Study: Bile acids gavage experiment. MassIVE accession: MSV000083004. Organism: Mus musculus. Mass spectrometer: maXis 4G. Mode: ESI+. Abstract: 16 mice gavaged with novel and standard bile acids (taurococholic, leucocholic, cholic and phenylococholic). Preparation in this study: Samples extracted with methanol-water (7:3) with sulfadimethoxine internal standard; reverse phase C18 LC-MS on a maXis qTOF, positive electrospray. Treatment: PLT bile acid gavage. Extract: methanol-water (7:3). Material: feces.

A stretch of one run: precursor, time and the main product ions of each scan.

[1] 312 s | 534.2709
MZ	Intensity
147.1185	13
184.0757	11
211.1389	10
271.1422	11
355.2596	24
382.9029	11
429.2289	14
430.2326	15
447.2404	76
448.2457	11
462.2625	11
465.2502	100
466.2551	26
483.2591	40
484.2605	18
493.2408	10
531.3209	31
532.3329	29

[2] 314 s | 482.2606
MZ	Intensity
86.1011	25
87.1038	6
120.0816	8
126.1329	6
132.0845	10
158.0990	30
159.0984	7
160.0747	9
160.1113	11
169.1367	11
176.1085	100
177.1069	7
188.1453	42
203.1210	6
245.1646	27
279.1642	9
289.1890	40
290.1940	7

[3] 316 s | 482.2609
MZ	Intensity
84.0501	5
86.1014	11
117.0748	9
126.1275	5
130.0681	5
132.0835	7
158.0991	52
159.1005	6
160.0768	13
169.1357	18
176.1078	100
177.1109	13
188.1447	39
197.1309	7
203.1171	5
245.1623	14
289.1881	31
290.1881	6

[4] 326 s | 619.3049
MZ	Intensity
163.1121	8
202.0830	11
319.1697	8
484.2525	14
502.2695	16
520.2742	26
521.2745	11
522.2670	11
536.2275	10
536.2734	9
537.2582	10
545.2065	11
575.2187	8
578.3062	8
583.3417	10
594.3196	8
617.3157	13
619.3045	100

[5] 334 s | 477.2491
MZ	Intensity
123.0535	3
123.0841	3
145.1022	3
161.1351	5
177.0567	16
216.1881	3
251.0887	12
273.0686	3
335.1844	4
353.2023	4
395.2216	8
413.2356	16
431.2439	42
432.2502	15
449.2543	100
450.2641	19
467.2606	7
475.1883	4

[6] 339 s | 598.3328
MZ	Intensity
146.0627	3
162.0560	55
163.0611	8
180.1029	100
181.1059	18
182.1076	4
190.0504	27
191.0546	4
208.0609	33
209.0648	6
303.1680	13
304.1699	5
319.2412	3
337.2487	5
457.2535	12
458.2578	3
462.2665	9
463.2693	3

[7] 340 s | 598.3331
MZ	Intensity
162.0570	100
163.0595	8
180.1038	75
181.1066	16
182.1076	3
190.0518	51
191.0541	6
208.0613	52
209.0682	5
209.1322	4
227.1392	7
303.1697	9
319.2370	4
337.2512	6
355.2601	4
457.2529	8
462.2674	8
463.2672	3

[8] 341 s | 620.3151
MZ	Intensity
148.0070	26
202.0850	14
230.0410	100
231.0461	13
313.1523	16
314.1534	13
315.1639	17
393.9754	12
411.2554	12
415.9720	12
477.9879	21
484.2462	26
502.2693	16
503.2651	12
520.2695	11
540.0098	40
558.0184	13
620.3214	39

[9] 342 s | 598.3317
MZ	Intensity
124.0827	9
162.0567	91
163.0572	13
180.1029	100
190.0514	60
199.1449	9
208.0622	73
209.0623	11
227.1439	12
303.1797	8
319.2444	13
320.2407	9
337.2479	34
338.2565	11
355.2602	9
462.2624	57
463.2617	8
595.3507	11

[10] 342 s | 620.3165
MZ	Intensity
148.0068	41
202.0830	15
230.0415	100
315.1666	10
393.9694	21
395.2548	41
413.9749	14
455.9916	11
475.9842	17
477.9857	19
484.2459	31
502.2596	38
504.2499	13
520.2647	31
521.2648	14
540.0020	57
558.0213	16
620.3123	18

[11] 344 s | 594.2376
MZ	Intensity
126.0247	15
162.0589	34
171.1184	8
180.1022	100
190.0508	25
208.0628	29
209.1342	11
211.1457	13
227.1445	16
241.1489	8
253.1602	10
303.1701	25
335.2324	9
337.2510	29
460.2359	9
462.2616	43
463.2694	9
478.2558	15

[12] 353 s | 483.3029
MZ	Intensity
84.0838	6
135.1197	6
151.0797	14
193.0544	8
199.0758	8
209.1136	22
267.0149	7
295.1319	9
333.2411	29
335.1898	14
337.2027	7
353.1889	13
385.1713	8
435.2559	12
447.2351	13
481.2751	6
481.3017	6
483.3016	100

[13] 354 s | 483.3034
MZ	Intensity
149.0984	14
154.9491	6
161.1346	8
181.0875	6
203.0561	6
207.0991	10
228.0470	73
256.0407	20
274.0541	25
307.2043	9
322.1577	7
333.2396	22
335.1855	7
337.2090	7
341.1311	13
354.1980	6
481.2958	12
483.3052	100

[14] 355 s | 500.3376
MZ	Intensity
107.0913	47
140.0803	23
177.0541	25
177.0993	28
199.1475	22
200.0111	25
209.1303	27
211.1503	45
237.1596	30
253.0927	24
263.1604	22
275.1176	34
337.2628	31
338.2692	23
413.2615	41
446.1242	23
497.3107	28
500.3433	100

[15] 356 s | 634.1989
MZ	Intensity
95.0874	7
217.1259	7
375.2122	8
395.2514	14
411.3362	7
414.1661	8
484.2498	17
518.2079	10
520.2663	12
520.2806	16
521.2698	17
534.2173	9
535.2211	13
536.1850	7
536.2334	100
537.2418	30
538.2434	19
554.2101	7

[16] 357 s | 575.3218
MZ	Intensity
116.0746	7
124.1149	7
158.0983	7
172.1129	6
206.0992	7
207.1077	3
222.1164	3
229.1530	12
248.0007	3
271.1805	100
272.1852	20
299.1744	64
300.1774	8
319.0183	4
319.1798	13
347.1794	4
412.2583	6
413.2651	4

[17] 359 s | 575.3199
MZ	Intensity
116.0730	8
158.0959	23
161.1374	6
172.1150	22
173.1204	6
184.1397	6
206.0654	6
206.0979	10
271.1818	100
272.1794	45
282.0227	7
299.1758	48
300.1844	6
319.1885	16
320.1956	8
440.8605	7
536.2458	7
573.2799	6

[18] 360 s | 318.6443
MZ	Intensity
95.0921	10
107.0875	12
137.1030	9
165.0831	11
183.1148	8
185.1303	11
199.1500	9
238.0345	17
239.1799	14
246.0132	18
254.0335	12
256.0514	39
261.1844	8
264.0167	14
282.0284	100
283.0311	12
300.0406	32
305.0446	10

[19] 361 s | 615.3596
MZ	Intensity
146.0631	20
148.0056	17
162.0573	45
190.0501	47
191.0528	13
208.0617	100
209.0652	14
337.2534	16
355.2623	48
356.2641	11
394.2357	9
395.2566	11
462.2656	44
463.2636	15
484.2440	19
502.2562	21
520.2626	45
536.2424	12

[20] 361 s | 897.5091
MZ	Intensity
119.0856	4
148.0818	2
173.1317	3
235.0904	3
237.1114	3
437.1910	100
438.1974	27
439.1947	5
479.1723	2
481.2959	10
483.3095	34
484.2968	11
485.3150	20
486.3243	5
556.2584	2
644.2065	2
813.4792	3
868.7551	3

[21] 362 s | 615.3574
MZ	Intensity
148.0065	9
162.0577	27
190.0502	36
191.0541	5
208.0614	100
209.0626	11
230.0434	9
337.2479	6
355.2624	35
356.2679	14
377.2411	5
395.2546	7
462.2679	14
463.2674	5
484.2455	8
498.2968	5
502.2531	12
520.2664	7

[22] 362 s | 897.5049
MZ	Intensity
135.0007	4
208.0565	5
293.2447	3
355.2613	6
437.1335	4
437.1909	100
438.1948	13
439.2039	6
481.2986	7
482.2879	5
483.3050	59
484.3103	8
485.3226	10
486.3141	5
637.2903	4
639.8036	4
786.7806	4
806.2605	4

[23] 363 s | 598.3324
MZ	Intensity
126.0247	5
162.0567	100
163.0602	9
190.0503	56
191.0526	5
199.1467	5
208.0608	72
209.0643	8
209.1333	4
227.1423	8
227.1766	4
245.1508	4
319.2426	5
337.2498	11
338.2548	5
355.2610	43
356.2661	8
462.2690	8

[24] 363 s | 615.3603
MZ	Intensity
148.0062	7
162.0566	43
163.0574	6
190.0493	28
191.0552	6
208.0601	100
209.0639	13
230.0452	5
337.2509	5
338.2555	4
355.2612	42
356.2648	12
395.2582	6
462.2661	14
463.2727	3
484.2501	5
502.2541	6
520.2651	6

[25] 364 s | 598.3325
MZ	Intensity
126.0263	10
162.0568	100
163.0582	12
190.0524	54
191.0525	7
199.1482	6
208.0611	69
209.0643	11
209.1332	7
213.1624	6
227.1424	11
319.2389	12
337.2495	21
338.2527	6
355.2625	34
356.2642	9
462.2651	23
463.2696	9

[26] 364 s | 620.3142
MZ	Intensity
148.0065	12
208.0628	3
230.0414	100
231.0464	13
393.9651	4
395.2530	16
413.2664	20
414.2688	6
455.9831	4
477.9828	5
484.2476	13
485.2534	3
502.2545	12
503.2532	6
520.2644	10
540.0036	11
558.0262	4
620.3182	38

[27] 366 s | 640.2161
MZ	Intensity
149.9993	7
157.0525	7
169.0046	8
177.1307	6
195.0035	6
203.1388	11
208.1265	8
244.9125	7
282.1741	10
315.1658	7
333.2208	7
355.2413	8
448.0541	8
484.2357	11
542.2487	100
543.2535	21
544.2612	11
546.1904	9

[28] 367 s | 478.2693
MZ	Intensity
91.0569	6
105.0005	6
124.1172	20
130.0636	7
132.0859	8
158.0986	94
166.0642	6
172.1184	12
175.1147	7
187.1416	8
203.1198	8
206.1031	9
262.1226	6
271.1791	100
272.1821	25
277.2054	7
294.0528	6
306.2793	9

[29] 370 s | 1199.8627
MZ	Intensity
415.2796	99
416.2829	26
417.2873	4
433.2905	14
434.2931	4
608.4194	4
608.9225	3
807.5756	100
808.5790	52
809.5814	14

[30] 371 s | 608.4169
MZ	Intensity
339.2669	5
340.2731	2
357.2778	100
358.2819	31
359.2859	5
375.2878	3
403.2707	2
412.2733	4
412.7754	3
421.2800	2
431.2407	3
449.2553	10
450.2610	2
467.2646	6
599.4195	2
599.9195	3
608.4174	7

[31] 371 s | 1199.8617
MZ	Intensity
415.2799	78
416.2830	20
417.2857	3
433.2907	12
434.2957	3
608.4197	4
608.9219	3
807.5735	100
808.5773	52
809.5801	13
810.5812	2

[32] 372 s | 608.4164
MZ	Intensity
195.1388	2
215.1788	2
243.2067	2
339.2689	5
357.2767	100
358.2810	27
359.2829	4
431.2487	3
449.2532	11
450.2572	2
467.2650	6
599.4127	2
608.4220	4

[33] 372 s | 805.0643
MZ	Intensity
357.2771	11
358.2825	2
375.2882	3
410.3237	6
415.2797	100
416.2838	17
433.2905	16
434.2943	4
608.4194	10
608.9200	9
609.4212	4

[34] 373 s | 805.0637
MZ	Intensity
357.2771	8
358.2810	3
375.2872	3
410.3229	5
411.3318	2
413.2619	5
415.2798	100
416.2834	19
433.2906	17
434.2947	3
608.4178	3
608.9213	3

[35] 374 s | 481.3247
MZ	Intensity
95.0875	10
109.1032	7
149.1354	7
153.1308	6
158.0949	9
161.1374	13
191.1006	10
257.1862	7
306.2764	28
313.2064	6
337.2635	13
397.2598	12
413.2282	11
432.2507	12
435.2441	28
437.2553	45
438.2600	21
481.3268	100

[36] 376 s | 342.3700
MZ	Intensity
120.0909	2
133.1047	2
143.0729	2
165.0154	8
165.0405	2
166.0192	3
184.2078	14
185.2105	2
186.1442	2
186.2213	30
187.2272	5
197.0484	3
200.1994	2
202.2160	16
237.0812	2
239.0208	3
270.1324	2
342.3700	100

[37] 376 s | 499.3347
MZ	Intensity
93.0742	3
116.0568	2
195.0023	5
197.1290	3
208.0598	2
319.2432	3
333.2428	2
335.1909	3
337.1868	2
337.2504	4
338.2542	2
353.1976	2
355.2191	4
357.2701	3
367.2153	2
432.2425	2
497.3208	16
499.3375	100

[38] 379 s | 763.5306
MZ	Intensity
139.0800	2
184.0748	7
237.1082	3
247.2421	2
269.1310	2
355.2654	3
391.2390	28
392.2426	2
393.1807	3
393.2571	100
394.2627	17
395.2152	2
395.2688	3
536.2294	2
584.7610	2

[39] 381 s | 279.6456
MZ	Intensity
86.1013	10
95.0907	11
104.1117	56
112.9944	18
125.0019	13
131.0043	15
136.9336	11
149.0162	22
154.9446	13
163.0183	10
167.0257	18
172.9535	9
180.9560	11
184.0750	100
190.9628	34
198.9673	20
216.9787	31
228.9815	17

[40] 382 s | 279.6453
MZ	Intensity
86.1013	9
104.1106	39
112.9946	15
125.0030	27
131.0052	15
136.9332	10
149.0142	23
154.9409	7
162.9493	7
172.9514	8
184.0733	100
190.9635	25
198.9670	13
210.9656	7
216.9778	44
228.9786	16
246.9887	8
258.0424	6

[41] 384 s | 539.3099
MZ	Intensity
104.1110	48
146.9829	11
237.1047	2
254.9927	3
337.2758	6
424.4655	3
483.2465	100
484.2468	9
502.2665	2
502.3311	4
520.3325	2

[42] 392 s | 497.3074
MZ	Intensity
87.1075	4
125.0053	12
167.9799	6
184.0748	100
185.0778	8
188.1465	6
213.1590	3
222.1300	7
223.1310	4
225.1587	4
314.2740	4
335.2058	3
367.2153	4
437.2171	4
463.3023	3
495.3092	10
495.3524	4
497.3050	23

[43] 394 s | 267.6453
MZ	Intensity
104.1117	32
112.9948	20
125.0035	10
131.0027	10
149.0145	16
159.1154	7
162.9500	7
167.0260	8
172.9562	8
180.9550	9
184.0749	100
190.9641	16
192.9528	12
198.9672	23
216.9794	33
228.9796	26
254.9919	7
258.0406	7

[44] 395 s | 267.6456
MZ	Intensity
86.1031	14
104.1115	51
125.0014	14
131.0023	19
149.0160	29
154.9453	25
162.9499	21
167.0207	15
172.9598	11
184.0742	100
185.0800	18
190.9620	43
192.9601	13
198.9712	16
216.9784	52
217.9879	10
228.9781	19
234.9848	10

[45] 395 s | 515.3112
MZ	Intensity
104.1115	57
146.9833	7
184.0745	2
313.2723	9
459.2457	100
460.2511	8
478.2546	2
478.3358	5

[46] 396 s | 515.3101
MZ	Intensity
86.1007	4
104.1116	32
109.1031	2
146.9834	6
184.0750	2
239.2340	3
313.2742	6
357.2631	2
449.1967	2
459.2477	100
460.2448	6
467.2673	3
513.2938	7
513.3286	5

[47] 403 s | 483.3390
MZ	Intensity
93.0764	11
104.1113	13
121.1034	5
135.0032	5
137.0690	5
146.9892	5
150.0538	5
184.0763	29
201.0462	5
231.9806	6
308.2989	5
313.2728	7
317.2363	5
333.2400	9
374.1732	5
471.3103	5
481.3288	8
483.3416	100

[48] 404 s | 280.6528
MZ	Intensity
86.1029	10
95.0896	7
104.1099	24
112.9937	7
125.0021	7
131.0041	9
136.9353	10
149.0130	12
167.0223	8
172.9581	7
180.9549	7
184.0740	100
185.0722	10
190.9643	18
216.9785	18
228.9786	13
240.1030	6
246.9931	10

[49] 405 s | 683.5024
MZ	Intensity
104.1113	3
123.1210	3
125.0029	3
178.0552	3
184.0753	11
196.1324	3
265.1112	3
297.2393	3
307.2225	3
346.0146	3
351.2569	3
357.1539	3
393.2745	4
401.3451	3
485.2580	4
588.2580	3
681.4277	4
683.5070	100

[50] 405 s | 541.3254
MZ	Intensity
86.1009	4
104.1112	56
146.9836	5
339.2852	7
475.2115	2
483.2495	5
484.2529	2
485.2608	100
486.2643	7
493.2225	2
501.2305	3
504.3428	3
505.3444	2
539.3238	12

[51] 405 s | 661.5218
MZ	Intensity
95.0883	12
104.1104	7
123.1221	5
135.1204	5
147.1204	7
161.1334	5
162.1408	5
173.1197	5
179.1448	7
184.0790	5
223.1615	5
243.2133	8
261.2208	31
279.2321	100
280.2349	20
297.2408	15
329.2662	5
542.2488	11

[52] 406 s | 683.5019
MZ	Intensity
104.1099	4
121.0930	3
142.0714	3
184.0856	3
213.1487	3
335.1996	3
351.2540	4
353.1941	3
355.2408	3
364.2080	3
372.2504	3
373.2222	3
382.1650	3
393.2551	9
545.3347	3
622.0301	3
642.0060	3
683.5053	100

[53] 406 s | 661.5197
MZ	Intensity
109.1097	6
123.1213	6
161.1339	4
173.1356	5
179.1466	5
193.1595	5
195.1389	6
201.1682	4
243.2077	7
251.2369	5
261.2213	26
279.2297	100
280.2325	31
295.1504	4
297.2441	25
298.2487	5
393.2602	14
543.2620	6

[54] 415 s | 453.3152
MZ	Intensity
115.0386	34
133.0930	4
137.0655	5
137.1361	7
149.1367	4
177.0963	9
177.1642	5
193.1547	6
209.0067	4
216.0909	5
248.9252	5
283.1208	4
323.1028	5
337.2075	6
344.2029	4
355.2080	7
361.2803	6
453.3147	100

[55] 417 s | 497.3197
MZ	Intensity
86.1025	7
104.1112	20
125.0050	10
150.1024	6
155.0124	8
184.0728	60
185.0765	10
205.9435	7
208.0612	7
241.9911	6
247.0696	8
276.1248	7
281.1385	6
312.8345	8
313.2754	6
367.2088	6
383.2310	10
497.3212	100

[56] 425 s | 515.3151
MZ	Intensity
93.0756	3
103.0635	3
132.9829	3
141.0223	3
163.1489	4
176.0902	3
177.0619	3
191.0278	3
195.0036	3
284.2995	3
326.1085	3
340.2888	3
345.1987	4
413.2200	5
429.3006	3
431.2544	4
470.4637	3
515.3185	100

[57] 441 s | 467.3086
MZ	Intensity
98.9955	1
109.1060	1
124.0468	1
135.0787	1
155.0145	3
173.0574	1
193.1203	1
194.1255	3
199.0739	1
294.3106	5
295.1649	1
295.3138	2
305.1300	1
312.3218	1
315.2256	1
317.2430	38
318.2439	10
467.3094	100

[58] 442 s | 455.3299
MZ	Intensity
95.0896	3
115.0403	19
117.0441	3
121.1051	3
145.1008	3
172.0841	3
173.1260	4
182.1061	3
200.9858	3
249.1071	4
269.0702	3
317.0790	3
340.8759	3
342.2078	3
363.2881	4
455.3302	100

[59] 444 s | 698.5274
MZ	Intensity
184.0729	4
345.2345	6
346.2688	100
347.2730	22
348.2757	2
375.2480	21
376.2521	6

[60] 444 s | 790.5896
MZ	Intensity
151.0789	3
163.1459	3
184.0731	39
317.1823	4
317.2433	3
335.1870	16
345.2379	7
346.2669	6
375.2438	7
391.2093	6
397.1798	3
437.2117	3
437.3279	3
465.2952	10
466.3014	15
467.3076	100
468.3143	33
491.2740	3

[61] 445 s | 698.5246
MZ	Intensity
184.0729	3
345.2357	15
346.2694	100
347.2169	5
347.2725	21
372.2383	2
375.2496	19
376.2505	4

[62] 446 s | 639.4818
MZ	Intensity
228.1254	3
240.1288	3
283.2618	4
285.1613	4
319.2259	4
321.2117	7
339.2184	47
340.2234	12
355.2079	3
355.2517	9
357.2299	100
358.2315	32
359.2297	3
375.2381	62
376.2440	10
637.3809	4
637.4186	4
639.4867	20

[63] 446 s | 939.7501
MZ	Intensity
127.0776	2
204.0770	2
323.2559	3
339.2228	3
357.2317	13
375.2009	3
375.2383	6
376.2514	3
380.2375	2
433.7777	3
542.2499	5
639.3936	3
639.4832	100
640.4119	3
640.4852	41
641.4679	5
642.3414	2
642.4977	3

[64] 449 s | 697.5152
MZ	Intensity
123.0434	5
177.1169	10
184.0771	12
213.1095	5
323.2579	6
345.2338	9
346.1812	5
346.2699	100
347.2183	8
347.2771	14
375.2468	16
376.2505	7
385.2342	6
397.2796	5
409.2802	5
695.4539	7
695.5027	9
697.5191	82

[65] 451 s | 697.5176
MZ	Intensity
87.0488	1
149.0134	1
184.0711	4
186.0835	1
194.1263	1
251.1298	1
298.8916	1
345.2405	2
346.2701	11
347.1917	2
347.2680	2
348.2765	1
375.2475	3
376.2455	1
387.2280	1
656.1830	2
695.4951	3
697.5177	100

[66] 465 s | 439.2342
MZ	Intensity
113.0031	3
123.0426	5
135.1193	3
137.0929	4
145.1074	3
148.0522	3
149.1350	5
177.0108	3
192.0721	3
205.1600	3
217.1869	3
257.1082	4
319.1940	37
320.1938	6
337.2036	100
338.2117	14
355.2150	16
356.2214	5

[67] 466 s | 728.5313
MZ	Intensity
374.2557	41
374.7572	19
375.2582	5
377.2633	100
378.2664	13

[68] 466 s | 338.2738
MZ	Intensity
77.0420	19
79.0598	12
81.0756	43
91.0589	26
95.0516	11
95.0907	100
105.0717	45
107.0894	11
109.1048	61
119.0883	36
121.1047	30
123.1205	11
131.0903	10
133.1039	14
134.1064	13
135.1180	13
147.1195	14
149.0134	8

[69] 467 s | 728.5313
MZ	Intensity
374.2554	26
374.7573	12
375.2574	3
377.2631	100
378.2664	13

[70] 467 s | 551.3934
MZ	Intensity
123.1194	7
137.1374	4
149.0129	18
167.0239	13
197.1182	21
206.1245	9
223.0464	7
243.1420	41
263.2356	11
264.2401	4
319.1880	5
337.2034	36
337.2700	8
338.2040	9
374.2556	100
374.7581	56
375.2586	12
393.2275	18

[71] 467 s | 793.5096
MZ	Intensity
184.0751	18
319.1920	20
337.2004	100
338.2059	16
339.2070	4
355.1763	4
355.2148	17
360.2108	4
377.2664	8
378.2704	6
393.2278	87
394.2347	21
437.1827	10
439.1819	4
439.2345	40
440.2417	17
605.5494	4
725.5641	4

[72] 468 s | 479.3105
MZ	Intensity
109.1051	7
111.0844	4
112.1236	4
133.1020	4
137.0615	4
147.1189	4
187.0329	4
191.0638	4
205.1296	4
231.0120	4
327.1881	21
328.1908	12
337.2018	5
388.8546	4
395.2500	17
407.1521	4
460.2087	4
479.3117	100

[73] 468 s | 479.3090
MZ	Intensity
83.0912	5
121.1061	8
126.0259	5
135.0095	5
173.1380	5
187.0410	6
221.1640	5
265.0576	5
281.1845	4
291.1837	5
292.2177	6
315.2273	10
317.2410	5
327.1935	29
337.2024	7
355.2145	5
395.2498	14
479.3092	100

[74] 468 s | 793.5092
MZ	Intensity
146.9863	9
184.0741	12
257.1355	5
319.1948	11
337.2018	100
338.2080	19
355.2130	9
356.2145	5
377.2636	50
378.2720	6
388.2281	5
393.2291	60
394.2322	14
439.2353	48
440.2408	10
441.2323	6
441.2967	5
443.3406	6
